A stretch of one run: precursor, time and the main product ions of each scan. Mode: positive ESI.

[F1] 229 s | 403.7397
[89.0603,100]
[133.0859,62]
[163.0307,23]
[177.1096,59]
[189.0426,26]
[205.0878,27]
[218.1005,23]
[233.0711,30]
[240.1202,23]
[251.0809,24]
[277.1017,26]
[381.1963,47]
[381.6970,47]

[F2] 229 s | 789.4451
[787.4332,5]
[789.4456,100]

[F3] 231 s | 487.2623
[207.0555,7]
[481.2774,5]
[484.2530,18]
[484.7515,11]
[487.2623,100]

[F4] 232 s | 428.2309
[89.0597,9]
[133.0865,7]
[144.0782,2]
[163.0279,1]
[177.1124,3]
[196.0837,1]
[207.0533,2]
[233.0714,2]
[240.1120,1]
[251.0766,1]
[262.1250,2]
[277.0948,2]
[403.2118,2]
[403.7145,1]
[425.2206,7]
[425.7224,4]
[426.2234,2]
[428.2299,100]

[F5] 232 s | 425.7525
[89.0602,91]
[133.0865,100]
[134.0876,23]
[144.0736,26]
[177.1136,53]
[189.0419,27]
[221.1379,40]
[233.0714,24]
[251.0807,26]
[277.0920,24]
[347.1361,22]
[403.2076,47]

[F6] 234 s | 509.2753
[133.0849,9]
[393.2191,5]
[437.2339,4]
[506.2626,11]
[506.7671,17]
[509.2760,100]

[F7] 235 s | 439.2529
[87.0424,6]
[89.0600,100]
[133.0851,97]
[144.0781,19]
[166.0882,7]
[177.1124,42]
[221.1354,7]
[419.2323,8]
[435.2271,6]
[437.2338,18]

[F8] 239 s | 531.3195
[89.0584,14]
[133.0855,26]
[405.3472,3]
[494.2695,100]
[494.7711,52]
[495.2723,20]

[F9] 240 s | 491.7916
[89.0599,52]
[133.0853,100]
[134.0894,11]
[144.0748,31]
[145.0170,13]
[166.0891,24]
[177.1126,75]
[199.0943,13]
[221.1393,17]
[233.0722,20]
[262.1242,9]
[277.0959,27]
[321.1154,9]
[393.2094,17]
[469.2434,8]
[469.7406,11]
[479.2309,9]
[481.2565,11]

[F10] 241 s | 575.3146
[89.0597,1]
[133.0851,2]
[177.1119,1]
[261.1279,1]
[305.1578,1]
[349.1838,1]
[393.2094,1]
[437.2353,2]
[481.2625,2]
[493.2616,1]
[525.2873,2]
[537.2903,1]
[569.3126,1]
[572.3061,6]
[572.8065,4]
[573.3065,2]
[573.8118,1]
[575.3136,100]

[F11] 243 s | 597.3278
[89.0589,2]
[133.0858,2]
[177.1116,1]
[305.1591,1]
[349.1834,1]
[393.2074,1]
[437.2349,1]
[481.2606,2]
[493.2648,1]
[525.2900,2]
[537.2876,1]
[569.3174,1]
[581.3163,1]
[594.3187,6]
[594.8210,5]
[595.3220,2]
[595.8239,1]
[597.3272,100]

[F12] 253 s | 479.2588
[89.0607,5]
[133.0856,5]
[177.1127,5]
[189.0442,3]
[207.0536,4]
[233.0681,7]
[251.0813,5]
[259.0861,3]
[277.0943,5]
[349.1858,4]
[393.2121,5]
[405.2104,6]
[437.2325,7]
[449.2367,5]
[477.2534,30]
[479.2579,100]

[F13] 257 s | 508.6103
[89.0608,16]
[133.0855,24]
[177.1143,12]
[233.0691,8]
[251.0800,4]
[277.0966,6]
[305.1635,4]
[349.1812,4]
[361.1830,4]
[393.2063,5]
[437.2359,12]
[438.2408,5]
[449.2345,15]
[481.2591,8]
[493.2606,6]
[506.6028,36]
[506.9386,25]
[508.6112,100]

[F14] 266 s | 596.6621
[89.0606,5]
[131.0712,2]
[133.0881,9]
[144.0759,4]
[177.1126,7]
[481.2609,3]
[525.2950,5]
[565.7989,2]
[569.3097,4]
[594.6538,14]
[594.9924,17]
[596.6609,100]

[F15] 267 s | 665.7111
[89.0592,5]
[133.0847,17]
[177.1113,6]
[393.2092,5]
[425.1627,14]
[431.1780,100]
[432.1825,24]
[433.1856,4]
[525.2930,3]
[545.1028,3]
[569.3081,6]
[613.3358,3]
[622.0284,9]
[647.3743,3]
[663.3553,4]
[663.8638,3]

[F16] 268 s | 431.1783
[124.9370,14]
[142.9473,1]
[185.1146,4]
[287.0634,13]
[288.0663,1]
[431.1779,100]

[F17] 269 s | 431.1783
[124.9371,14]
[185.1144,5]
[287.0629,13]
[288.0661,1]
[431.1783,100]

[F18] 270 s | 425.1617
[136.9308,6]
[171.1018,5]
[180.9560,7]
[198.9675,5]
[281.0459,22]
[299.0546,17]
[300.0632,3]
[307.0596,3]
[325.0757,11]
[423.2226,3]
[425.1602,100]

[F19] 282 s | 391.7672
[229.1445,100]

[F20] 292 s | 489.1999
[489.2001,100]

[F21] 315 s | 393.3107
[107.0827,8]
[133.1048,6]
[149.1332,8]
[231.2134,6]
[266.2488,100]
[267.2522,30]
[357.2881,7]
[375.3022,64]
[376.3040,9]
[393.3115,54]

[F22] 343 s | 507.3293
[124.1123,9]
[265.1398,21]
[323.1836,10]
[507.3310,100]

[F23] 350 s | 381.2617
[171.0626,50]
[173.0788,9]
[381.2609,100]

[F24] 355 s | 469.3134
[123.0457,2]
[171.0623,6]
[173.0765,6]
[259.1148,40]
[260.1189,5]
[261.1286,5]
[321.2369,2]
[363.2390,3]
[401.2267,2]
[467.2975,2]
[469.3126,100]

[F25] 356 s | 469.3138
[171.0633,7]
[173.0788,5]
[215.0885,8]
[217.1047,3]
[259.1152,43]
[260.1196,5]
[261.1291,4]
[321.2373,2]
[363.2594,2]
[365.2627,3]
[469.3132,100]

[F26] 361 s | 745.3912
[743.3858,2]
[745.3934,100]

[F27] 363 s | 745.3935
[226.9518,2]
[745.3937,100]

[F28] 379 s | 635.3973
[226.9486,4]
[355.1573,3]
[635.3953,100]

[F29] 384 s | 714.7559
[133.0867,5]
[307.2603,12]
[437.2360,6]
[670.7227,6]
[671.0574,13]
[671.3926,7]
[671.7223,6]
[700.4086,4]
[712.7502,8]
[714.7529,100]

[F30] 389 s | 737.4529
[133.0870,6]
[307.2608,4]
[737.4478,100]

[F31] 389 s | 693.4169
[216.9237,5]
[226.9512,8]
[288.9207,6]
[307.2665,10]
[690.0690,7]
[690.4134,10]
[690.7404,10]
[691.4172,5]
[693.4202,100]

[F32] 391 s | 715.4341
[89.0580,1]
[133.0867,5]
[263.2389,1]
[307.2644,11]
[308.2703,3]
[525.2798,1]
[646.3893,2]
[646.7160,1]
[649.4036,2]
[675.7351,1]
[690.0687,3]
[690.4062,3]
[690.7399,2]
[691.0985,2]
[712.4276,2]
[712.9221,2]
[713.3969,1]
[715.4337,100]

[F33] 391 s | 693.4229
[89.0612,2]
[133.0856,4]
[177.1106,2]
[221.1403,1]
[307.2631,9]
[308.2645,4]
[646.0496,2]
[646.3792,3]
[646.7197,2]
[675.3886,2]
[690.0707,13]
[690.4088,15]
[690.7429,7]
[690.9075,1]
[691.0794,7]
[691.4111,2]
[691.9169,1]
[693.4210,100]

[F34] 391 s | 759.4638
[89.0573,1]
[133.0854,2]
[134.0889,1]
[177.1117,2]
[307.2622,9]
[308.2669,2]
[309.2713,1]
[393.2035,1]
[525.2885,1]
[569.3112,1]
[675.4001,1]
[693.4147,2]
[693.9237,1]
[734.4319,1]
[734.7781,1]
[756.4527,1]
[756.9486,1]
[759.4590,100]

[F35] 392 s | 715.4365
[89.0606,2]
[133.0856,4]
[137.1309,1]
[145.0848,1]
[163.1466,1]
[175.0964,1]
[177.1103,2]
[307.2641,10]
[308.2654,1]
[646.3826,1]
[649.3931,1]
[690.0735,2]
[690.4125,2]
[690.7496,1]
[712.4319,1]
[712.9265,1]
[713.4228,1]
[715.4337,100]

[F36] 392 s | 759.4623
[89.0598,1]
[133.0853,4]
[144.0756,1]
[177.1128,2]
[307.2620,13]
[308.2652,3]
[309.2711,1]
[693.4201,2]
[693.9226,1]
[734.4395,1]
[734.7706,1]
[756.4453,2]
[756.9536,2]
[757.4538,1]
[759.4600,100]

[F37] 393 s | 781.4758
[89.0602,2]
[133.0856,3]
[175.1001,1]
[177.1133,1]
[245.2259,1]
[307.2636,14]
[308.2661,3]
[309.2698,1]
[715.4347,3]
[715.9342,2]
[716.4326,1]
[716.9411,1]
[778.1320,1]
[778.4596,2]
[778.8021,1]
[778.9646,1]
[779.4647,1]
[781.4744,100]

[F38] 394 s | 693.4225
[95.0852,3]
[133.0842,6]
[177.1105,2]
[307.2629,14]
[308.2669,3]
[646.0460,6]
[646.3868,5]
[646.7241,2]
[675.4018,5]
[675.7267,2]
[676.0731,2]
[690.0753,22]
[690.4105,40]
[690.7432,24]
[691.0793,12]
[691.4136,5]
[691.7471,2]
[693.4208,100]

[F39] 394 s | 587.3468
[89.0597,6]
[133.0865,6]
[144.0744,2]
[195.1195,3]
[306.2079,5]
[307.2614,10]
[318.2421,3]
[328.2250,3]
[349.1896,3]
[449.2332,3]
[481.2571,3]
[525.2899,3]
[526.2990,3]
[583.3527,2]
[584.3585,3]
[585.3453,5]
[585.6874,2]
[587.3481,100]

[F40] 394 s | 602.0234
[89.0593,3]
[109.1003,3]
[133.0878,5]
[306.2114,2]
[307.2624,15]
[308.2661,4]
[393.2166,2]
[437.2356,3]
[481.2613,2]
[558.3306,3]
[587.6787,2]
[600.0135,4]
[600.3563,5]
[602.0213,100]

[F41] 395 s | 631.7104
[89.0604,4]
[133.0858,6]
[226.9483,3]
[245.2237,2]
[307.2639,6]
[481.2655,4]
[587.3461,9]
[587.6835,3]
[588.0142,6]
[588.3494,2]
[628.3948,3]
[628.9024,2]
[629.3680,2]
[631.7057,100]

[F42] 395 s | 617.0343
[89.0626,5]
[291.9421,5]
[307.2626,10]
[331.9528,10]
[351.9577,7]
[352.9421,5]
[353.9563,4]
[373.9679,5]
[391.9761,6]
[393.9731,17]
[413.9729,7]
[415.9737,8]
[455.9848,13]
[475.9941,13]
[477.9885,23]
[540.0063,67]
[558.0146,20]
[617.0318,100]

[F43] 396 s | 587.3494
[89.0614,5]
[95.0851,7]
[133.0811,6]
[307.2610,8]
[558.0115,6]
[584.3360,7]
[587.3454,100]

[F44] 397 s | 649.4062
[307.2661,3]
[371.1622,3]
[567.3419,2]
[646.0471,3]
[646.3812,11]
[646.7230,4]
[647.0533,4]
[649.4121,100]

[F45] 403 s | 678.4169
[89.0616,1]
[95.0824,1]
[128.9520,1]
[133.0858,1]
[137.1332,1]
[144.0759,1]
[200.9535,1]
[307.2621,6]
[308.2683,2]
[309.2755,1]
[437.2292,1]
[481.2585,1]
[612.3768,2]
[612.8782,2]
[675.4045,1]
[675.9062,1]
[678.4155,100]

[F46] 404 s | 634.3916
[133.0881,1]
[177.1128,1]
[226.9508,1]
[307.2635,7]
[308.2672,2]
[568.3501,1]
[568.8470,1]
[631.3810,1]
[634.3890,100]

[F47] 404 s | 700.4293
[149.1335,2]
[177.1122,2]
[226.9516,3]
[307.2704,4]
[343.2217,7]
[523.3590,2]
[612.8760,2]
[634.3876,18]
[634.8913,17]
[635.3914,4]
[644.0170,2]
[644.3821,2]
[700.4299,100]

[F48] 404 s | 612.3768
[89.0591,1]
[245.2286,1]
[307.2622,5]
[308.2695,1]
[546.3360,2]
[546.8425,1]
[555.3253,1]
[609.3704,1]
[612.3768,100]

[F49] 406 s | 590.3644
[89.0594,2]
[132.0882,1]
[133.0864,2]
[177.1110,1]
[245.2268,1]
[307.2621,7]
[308.2713,2]
[343.2247,1]
[524.3259,3]
[524.8299,1]
[590.3638,100]

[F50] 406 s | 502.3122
[81.0700,3]
[89.0579,3]
[95.0854,2]
[133.0870,3]
[307.2654,7]
[309.2746,3]
[502.3118,100]

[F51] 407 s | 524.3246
[81.0689,2]
[191.0210,2]
[307.2624,11]
[308.2678,2]
[522.3212,2]
[524.3238,100]

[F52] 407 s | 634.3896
[89.0589,1]
[95.0833,1]
[133.0849,2]
[144.0768,1]
[226.9515,1]
[307.2626,5]
[308.2683,2]
[568.3483,1]
[568.8503,1]
[569.3368,1]
[630.4302,1]
[631.3782,1]
[631.4299,7]
[631.8909,1]
[632.3831,1]
[632.4297,2]
[634.3902,100]

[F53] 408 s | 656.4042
[89.0580,1]
[133.1014,1]
[158.9629,2]
[216.9230,1]
[307.2615,5]
[308.2681,2]
[590.3642,5]
[590.8683,6]
[653.4036,2]
[656.4030,100]

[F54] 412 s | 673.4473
[90.9758,1]
[200.9569,2]
[227.2017,3]
[262.9249,1]
[607.3622,7]
[607.8651,4]
[608.3662,1]
[673.4493,100]

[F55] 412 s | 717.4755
[216.9211,3]
[651.3906,5]
[651.9037,3]
[652.4020,4]
[717.4765,100]

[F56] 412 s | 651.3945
[128.9508,4]
[133.0851,5]
[227.2003,11]
[307.2668,5]
[563.8400,3]
[571.3211,3]
[585.3510,18]
[585.8518,12]
[586.3647,4]
[648.3853,3]
[651.3941,100]

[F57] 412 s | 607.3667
[90.9782,1]
[133.0841,1]
[158.9635,1]
[200.9492,1]
[216.9213,1]
[227.2016,10]
[228.2069,2]
[307.2619,1]
[519.3088,1]
[541.3271,8]
[541.8274,3]
[542.3232,1]
[604.8460,1]
[607.3655,100]

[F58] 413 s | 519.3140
[133.0846,1]
[227.2008,15]
[228.2038,2]
[519.3135,100]

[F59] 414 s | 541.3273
[227.2000,10]
[228.2047,2]
[475.2867,3]
[475.7909,2]
[541.3264,100]

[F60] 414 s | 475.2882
[89.0588,1]
[133.0857,1]
[227.2002,25]
[228.2038,4]
[472.2791,1]
[475.2875,100]

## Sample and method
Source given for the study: Marine Sediment
Acquired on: impact
Method: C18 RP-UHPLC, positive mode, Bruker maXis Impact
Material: marine reef sediment
Extract: 50% methanol
Dataset: SEED Sediment Samples Dec 2018
